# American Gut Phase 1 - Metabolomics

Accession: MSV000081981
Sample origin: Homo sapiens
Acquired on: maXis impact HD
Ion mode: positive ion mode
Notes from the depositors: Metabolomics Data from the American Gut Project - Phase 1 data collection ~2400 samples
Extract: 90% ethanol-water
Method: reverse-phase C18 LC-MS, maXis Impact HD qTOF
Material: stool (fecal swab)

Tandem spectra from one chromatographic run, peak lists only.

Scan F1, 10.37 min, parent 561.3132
125.0617: 520
140.9663: 588
153.1576: 520
174.9519: 543
310.3096: 860
363.3365: 701
467.2779: 543
471.3191: 701
505.2882: 746
515.3214: 1426
558.5761: 792
559.3818: 10000
559.5231: 4661
559.5637: 1628

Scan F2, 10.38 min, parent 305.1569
86.0788: 311
104.0093: 881
119.9845: 376
168.0373: 428
169.0461: 660
190.0181: 2059
191.0110: 324
204.1162: 337
212.2400: 350
235.1263: 350
264.2114: 324
289.2078: 324
303.1369: 531
305.1579: 10000

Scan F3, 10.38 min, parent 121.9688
98.9491: 396
103.9570: 352
121.9654: 10000

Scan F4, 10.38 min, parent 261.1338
90.9758: 907
121.0641: 1122
158.9657: 477
175.0509: 1241
220.1688: 573
245.2019: 716
261.1307: 10000

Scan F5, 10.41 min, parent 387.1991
80.9459: 577
136.1150: 519
141.0532: 558
216.9237: 461
233.0233: 442
252.8747: 442
283.1521: 577
316.9690: 481
341.1961: 1154
370.2103: 423
385.2530: 2480
385.2878: 1154
385.3072: 1154
387.2009: 10000

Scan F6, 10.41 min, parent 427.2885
101.0669: 8375
120.9828: 6756
162.9998: 5134
171.1361: 4863
226.0120: 7024
226.9406: 5134
229.1123: 7839
272.9597: 7298
408.1972: 5134
409.1400: 10000
425.0211: 5405
425.2168: 7565
425.2500: 4863
425.3072: 7298

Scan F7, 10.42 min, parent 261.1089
86.9821: 4421
147.1019: 8143
148.0488: 7910
152.0682: 5350
170.8806: 7677
171.0850: 6515
175.0602: 10000
186.1252: 7677
241.0402: 5583

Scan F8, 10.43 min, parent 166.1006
83.0602: 283
84.0704: 438
122.0826: 335
124.0864: 10000
125.0869: 669
131.0651: 450
135.0884: 206
148.0866: 643

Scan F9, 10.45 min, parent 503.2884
80.9475: 559
90.9620: 683
183.0669: 580
222.9812: 600
233.0220: 559
271.1137: 518
304.9918: 559
368.2674: 559
383.0535: 538
399.2401: 1428
458.2707: 662
501.3452: 1823
501.5170: 4700
503.2829: 10000

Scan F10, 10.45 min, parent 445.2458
147.0159: 657
183.1717: 657
273.1096: 563
299.1618: 563
307.1371: 540
309.8163: 610
399.1964: 493
399.2365: 1783
442.3035: 822
442.3823: 587
443.2286: 516
443.2972: 3005
443.3407: 2394
445.2415: 10000

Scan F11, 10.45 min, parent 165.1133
83.0604: 502
84.0434: 783
107.0576: 462
124.0871: 10000
134.0845: 542
136.1025: 663
148.0864: 823
165.1110: 6064

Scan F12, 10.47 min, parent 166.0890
84.0431: 638
107.0561: 638
120.0563: 493
124.0868: 10000
125.0684: 1217

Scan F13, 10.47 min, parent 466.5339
151.0735: 423
161.9258: 463
165.0176: 483
190.0165: 583
191.0044: 463
205.1940: 1127
239.1481: 1046
240.1479: 604
293.1428: 563
298.9879: 523
396.1116: 483
408.4633: 443
445.3413: 563
466.5337: 10000

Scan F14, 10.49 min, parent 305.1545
87.9767: 287
147.0115: 352
149.0954: 326
151.0099: 392
168.0377: 718
170.0284: 483
190.0194: 1110
191.0178: 248
204.0706: 274
213.2423: 339
219.1855: 261
303.0644: 235
303.1427: 287
305.1579: 10000

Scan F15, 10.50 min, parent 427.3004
162.9973: 853
190.8980: 1147
197.9998: 853
258.9279: 754
326.3128: 688
367.1738: 590
384.0815: 918
425.2217: 787
425.3554: 590
427.3044: 10000
